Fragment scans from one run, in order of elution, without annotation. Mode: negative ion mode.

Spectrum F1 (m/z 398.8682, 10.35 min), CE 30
Major (>20%): 59.0165 / 362.8459 / 362.8687

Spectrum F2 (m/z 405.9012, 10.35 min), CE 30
Major (>20%): 387.9365

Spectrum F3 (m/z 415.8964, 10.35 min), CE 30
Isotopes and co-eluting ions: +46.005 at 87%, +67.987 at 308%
Major (>20%): 59.0138 / 119.9465 / 379.8626

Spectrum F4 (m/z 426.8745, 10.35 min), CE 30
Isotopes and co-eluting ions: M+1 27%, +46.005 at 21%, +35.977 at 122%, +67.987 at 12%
Major (>20%): 364.8602 / 390.9120

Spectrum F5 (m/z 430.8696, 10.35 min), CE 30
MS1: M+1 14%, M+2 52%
Major (>20%): 59.0142

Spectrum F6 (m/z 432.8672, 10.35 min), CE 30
Major (>20%): 59.0157 / 265.1750

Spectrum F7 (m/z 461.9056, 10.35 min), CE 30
Major (>20%): 318.8803 / 362.8910 / 363.8598 / 425.8487 | Minor (<20%): 43.0000 / 61.9891

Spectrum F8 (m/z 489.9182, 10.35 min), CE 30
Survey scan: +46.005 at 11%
Major (>20%): 61.9899

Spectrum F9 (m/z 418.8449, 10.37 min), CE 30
Major (>20%): 59.0123 / 121.9428 / 294.9058 / 317.8967 / 318.9008 / 337.8965 / 382.8674 / 382.9151 / 400.8311 / 400.8748 | Minor (<20%): 61.9881 / 78.9207 / 116.9336 / 122.9725 / 248.9696 / 274.8843 / 275.8845 / 302.8138 / 318.8795 / 340.8812 / 360.9324 / 382.8447

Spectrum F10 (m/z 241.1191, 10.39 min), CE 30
Major (>20%): 41.9990 / 61.9907 / 84.9927 / 208.9935 / 222.8664 / 225.0224 | Minor (<20%): 57.9749 / 84.0071 / 222.9922 / 223.0372

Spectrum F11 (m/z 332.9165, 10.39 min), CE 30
Major (>20%): 258.9216 / 260.9193 | Minor (<20%): 240.9140 / 242.9097 / 296.8600 / 296.8734

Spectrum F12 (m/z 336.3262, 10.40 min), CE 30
Major (>20%): 59.0133 / 259.9272 / 266.0488 / 274.8806 / 317.8921 / 336.3271

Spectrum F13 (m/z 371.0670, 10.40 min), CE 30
Major (>20%): 59.0138 / 223.0290 / 265.1512 / 352.8596 | Minor (<20%): 43.0015 / 60.9926 / 61.9896 / 246.0476 / 246.9619 / 352.9112

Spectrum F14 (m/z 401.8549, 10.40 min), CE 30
Major (>20%): 61.9878 / 116.9283 / 146.9637 / 248.9783 / 258.9174 / 282.9690 / 298.9021 / 365.8852 / 383.8905 / 383.9188 | Minor (<20%): 59.0128 / 96.9597 / 318.8906

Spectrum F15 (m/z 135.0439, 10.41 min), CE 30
Major (>20%): 61.9885 / 76.9703 / 99.9255 | Minor (<20%): 59.0155 / 59.9680 / 75.9635 / 79.9569 / 92.0251 / 93.0355 / 94.9783 / 98.9535 / 99.9477 / 107.0521 / 116.9525

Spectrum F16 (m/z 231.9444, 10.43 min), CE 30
Major (>20%): 61.9890

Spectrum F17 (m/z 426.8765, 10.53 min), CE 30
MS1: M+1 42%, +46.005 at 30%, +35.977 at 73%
Major (>20%): 59.0165 / 61.9884 / 146.9653 / 258.9258 / 346.8685 / 364.8641 / 408.8995 | Minor (<20%): 60.9927 / 194.8987 / 198.9573 / 223.0541 / 223.9415 / 223.9730 / 225.0243 / 225.2870 / 227.2384 / 265.1547 / 337.9109 / 346.9250 / 383.0488 / 390.8719 / 390.8866 / 408.8466

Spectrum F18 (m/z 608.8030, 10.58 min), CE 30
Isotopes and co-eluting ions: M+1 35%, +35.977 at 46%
Major (>20%): 146.9646 / 248.9824 / 422.8818 / 447.8541 / 447.8838 / 487.8365 / 489.8572 / 532.8498 / 554.8447 / 572.8369 / 590.8817 | Minor (<20%): 61.9847 / 119.9475 / 127.9740 / 420.8556 / 458.8434 / 466.8725 / 487.8629 / 487.8928 / 488.8614 / 554.7097 / 554.8197 / 572.7864 / 590.8288

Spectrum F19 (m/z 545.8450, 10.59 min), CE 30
Major (>20%): 146.9647 / 360.9378 / 413.8310 / 424.8733 / 442.8716 / 467.8982 / 491.8635 / 509.8297 / 527.8379 | Minor (<20%): 61.9910 / 119.9467 / 265.1411 / 361.8769 / 398.8433 / 421.8135 / 424.8501 / 426.8433 / 442.8878 / 444.8732 / 445.8460 / 465.8727 / 469.8425 / 484.8009 / 491.7966 / 509.8519 / 509.8725 / 527.8748 / 527.8973

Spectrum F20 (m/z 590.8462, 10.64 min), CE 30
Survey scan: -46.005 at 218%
Major (>20%): 302.9359 / 420.8729 / 424.8484 / 469.8579 / 487.8536 / 554.8074 / 554.8519 / 554.9362 / 572.8542 | Minor (<20%): 146.9656 / 331.1259 / 386.8708 / 402.8495 / 443.8583 / 554.8369

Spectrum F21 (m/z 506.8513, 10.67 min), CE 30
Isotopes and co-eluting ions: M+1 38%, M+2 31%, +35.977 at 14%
Major (>20%): 146.9666 / 318.8813 / 336.9000 / 359.8492 / 382.7936 / 387.8939 / 403.9273 / 470.8726 | Minor (<20%): 59.0155 / 265.1489 / 403.8681 / 488.9154

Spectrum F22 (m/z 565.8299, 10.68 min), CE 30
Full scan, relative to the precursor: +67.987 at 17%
Major (>20%): 146.9683 / 361.8997 / 446.8472 / 485.7881 / 529.8307 / 529.8624 / 547.8577 | Minor (<20%): 547.8292

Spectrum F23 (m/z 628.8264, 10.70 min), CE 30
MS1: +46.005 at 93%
Major (>20%): 440.8779 / 442.8281 / 480.9810 / 507.8374 / 525.8135 / 525.8462 / 525.8762 / 542.9792 / 543.8812 / 574.8658 / 592.8329 / 592.8732 / 601.7903 / 610.8044 | Minor (<20%): 43.0010 / 61.9880 / 146.9649 / 146.9694 / 327.8142 / 398.8959 / 412.8159 / 481.8123 / 509.8305 / 543.8428 / 547.8197 / 574.8935 / 592.7758

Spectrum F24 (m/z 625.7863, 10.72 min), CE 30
Major (>20%): 522.8191 / 589.7880 / 589.8470 | Minor (<20%): 478.8149 / 504.8172 / 506.8513 / 571.8018 / 571.8706

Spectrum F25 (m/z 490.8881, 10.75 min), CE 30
Major (>20%): 59.0141 / 60.9928 / 146.9669 / 302.9274 / 320.8622 / 366.8383 / 387.8699 / 387.8921 / 387.9303 / 398.8256 / 428.9644 | Minor (<20%): 61.9914 / 137.0157 / 235.0826 / 235.0998 / 265.1474 / 282.9527 / 366.8651 / 384.8234 / 384.8537 / 387.8506 / 405.8880

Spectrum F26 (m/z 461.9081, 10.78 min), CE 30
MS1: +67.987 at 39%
Major (>20%): 318.8914 / 362.8957 | Minor (<20%): 61.9879 / 119.9494 / 146.9661 / 257.9186 / 302.9460 / 336.8961 / 340.8773 / 342.8754 / 376.8511 / 385.8896 / 425.8542 / 443.8445 / 443.8895

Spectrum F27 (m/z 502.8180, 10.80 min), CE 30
Major (>20%): 146.9687 / 383.8795 / 440.8247 / 466.8345 / 466.8691 | Minor (<20%): 61.9890 / 116.9333 / 121.9431 / 223.9370 / 225.2572 / 226.0661 / 226.0893 / 227.0567 / 227.2333 / 422.8476 / 466.8963 / 484.7593 / 484.7825

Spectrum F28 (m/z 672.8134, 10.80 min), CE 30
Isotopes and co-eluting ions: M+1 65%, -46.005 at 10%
Major (>20%): 146.9617 / 466.8690 / 468.8702 / 484.7964 / 551.8548 / 569.8318 / 610.8235 / 636.7332 / 654.8379 / 654.8486 | Minor (<20%): 551.8334 / 569.8115 / 569.8679

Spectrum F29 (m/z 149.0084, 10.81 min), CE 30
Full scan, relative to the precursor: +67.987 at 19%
Major (>20%): 59.0149 / 61.9891 / 63.9933 / 66.0007 / 67.0158 / 76.9690 / 92.0243 / 121.0284 | Minor (<20%): 59.9679 / 59.9755 / 62.0006 / 66.0115 / 74.9883 / 79.9580 / 106.0437

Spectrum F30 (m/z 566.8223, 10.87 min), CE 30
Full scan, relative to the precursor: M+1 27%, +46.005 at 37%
Major (>20%): 146.9630 / 162.9433 / 222.9451 / 223.1463 / 223.7469 / 224.1479 / 225.2376 / 362.8923 / 447.8886 / 530.7951 | Minor (<20%): 225.7697 / 226.1684 / 227.2196

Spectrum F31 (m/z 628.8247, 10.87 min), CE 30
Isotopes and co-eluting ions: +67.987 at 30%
Major (>20%): 146.9678 / 507.8574 / 525.8474 / 592.7877 / 592.8688 | Minor (<20%): 424.8237 / 424.8671 / 507.8197 / 525.8655 / 592.8842

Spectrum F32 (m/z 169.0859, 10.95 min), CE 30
Major (>20%): 42.0010 / 122.9393 | Minor (<20%): 41.0053

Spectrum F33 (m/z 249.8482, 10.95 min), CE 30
Major (>20%): 61.9880

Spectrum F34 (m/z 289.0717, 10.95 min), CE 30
Major (>20%): 151.0342 / 204.9086

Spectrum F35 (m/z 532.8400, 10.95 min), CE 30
Major (>20%): 429.9454

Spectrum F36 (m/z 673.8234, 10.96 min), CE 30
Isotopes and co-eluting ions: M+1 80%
Major (>20%): 467.8609 / 570.8611

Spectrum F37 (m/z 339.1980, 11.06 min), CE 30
Major (>20%): 61.9887 / 339.1970 | Minor (<20%): 59.0135 / 170.0014 / 183.0114 / 184.0172 / 219.0748 / 255.2241 / 264.9665 / 264.9855 / 276.8843 / 279.2163 / 311.0302 / 320.8782 / 320.9430

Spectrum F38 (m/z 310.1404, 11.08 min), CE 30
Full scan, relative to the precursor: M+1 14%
Major (>20%): 41.9985 / 61.9900 / 206.1153 / 224.9533

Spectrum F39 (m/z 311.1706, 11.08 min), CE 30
Major (>20%): 311.1707 | Minor (<20%): 82.9710 / 183.0106 / 188.9400 / 274.8788

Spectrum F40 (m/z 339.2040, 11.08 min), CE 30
Major (>20%): 61.9888 / 339.1999 | Minor (<20%): 58.0315 / 59.0148 / 183.0172 / 197.0209 / 255.2230

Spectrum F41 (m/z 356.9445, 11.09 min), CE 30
Major (>20%): 61.9884 / 188.9317 / 257.9296 | Minor (<20%): 59.0149 / 294.9286

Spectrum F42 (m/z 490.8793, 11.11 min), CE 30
Major (>20%): 60.9939 / 116.9342 / 204.9187 / 235.1005 / 302.9344 / 320.8608 / 320.8719 / 387.8847 / 387.9052 / 387.9342 / 388.2185 | Minor (<20%): 59.0165 / 61.9894 / 117.9272 / 121.9466 / 146.9678 / 283.9475 / 304.9196 / 366.8613

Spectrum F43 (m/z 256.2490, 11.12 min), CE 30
Major (>20%): 42.0008 / 57.9765 / 61.9894 / 176.9302 / 213.0335 / 228.9388 | Minor (<20%): 59.0148 / 99.9251

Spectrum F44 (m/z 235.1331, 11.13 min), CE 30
Major (>20%): 61.9901 / 163.0445 / 198.8987 / 198.9135 / 216.9201 / 220.1485 / 222.9873 / 223.1539 / 225.2429 / 227.2157 / 235.1298 | Minor (<20%): 160.0836 / 205.1194 / 207.1311 / 226.2835

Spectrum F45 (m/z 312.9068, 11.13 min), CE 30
Major (>20%): 61.9873 / 91.0248 / 116.9269 / 188.9373 / 258.9300 | Minor (<20%): 199.0392

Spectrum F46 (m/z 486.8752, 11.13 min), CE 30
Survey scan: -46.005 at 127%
Major (>20%): 116.9285 / 146.9641 / 316.8895 | Minor (<20%): 59.0170 / 61.9882 / 298.8882

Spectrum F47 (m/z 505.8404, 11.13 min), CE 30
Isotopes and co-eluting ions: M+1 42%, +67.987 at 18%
Major (>20%): 61.9879 / 402.8514 / 469.8537 | Minor (<20%): 116.9310

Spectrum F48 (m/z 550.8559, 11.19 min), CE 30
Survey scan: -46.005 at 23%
Major (>20%): 146.9715 / 279.8690 / 362.8887 / 362.9014 / 380.8100 / 403.8690 / 429.9345 / 447.8632 / 447.8778 / 447.9041 / 470.9882 / 488.7865 | Minor (<20%): 61.9873 / 194.9027 / 318.8992 / 532.8120

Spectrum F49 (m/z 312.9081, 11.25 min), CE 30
Major (>20%): 61.9916 / 74.9903 / 91.0219 / 159.0059 / 223.0307 / 258.9214 / 276.8925 | Minor (<20%): 59.0127 / 59.9668 / 143.8995 / 188.9348 / 188.9473 / 276.8719

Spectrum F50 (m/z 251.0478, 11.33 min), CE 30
Major (>20%): 61.9891 / 122.9683 / 160.0215 / 167.0385 / 188.9387 / 219.1289 | Minor (<20%): 56.9958 / 59.0148 / 65.9972 / 79.9598 / 79.9862 / 82.9756 / 116.9310 / 162.9585 / 165.9874 / 180.0715 / 207.1694 / 223.1386 / 235.1228

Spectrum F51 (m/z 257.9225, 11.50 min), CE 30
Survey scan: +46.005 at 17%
Major (>20%): 61.9895 / 116.9297 / 117.9302 / 146.0362 / 214.9137 / 221.8610 / 239.9183 / 239.9335 | Minor (<20%): 41.9980 / 92.0234 / 99.9236 / 136.9361

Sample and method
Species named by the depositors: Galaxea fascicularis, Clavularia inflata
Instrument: ABI Sciex 6600 TripleTOF
Study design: Two symbiotic corals, the stony coral Galaxea fascicularis and the soft coral Clavularia inflata, were exposed to acute heat stress (33 °C for 72 h) or kept at 27 °C. Whole holobiont metabolomes were compared to identify lineage-specific thermal responses.
Material: whole coral holobiont
Time: 72 h
Treatment: control (27 °C)
Method: HILIC, negative mode
Study: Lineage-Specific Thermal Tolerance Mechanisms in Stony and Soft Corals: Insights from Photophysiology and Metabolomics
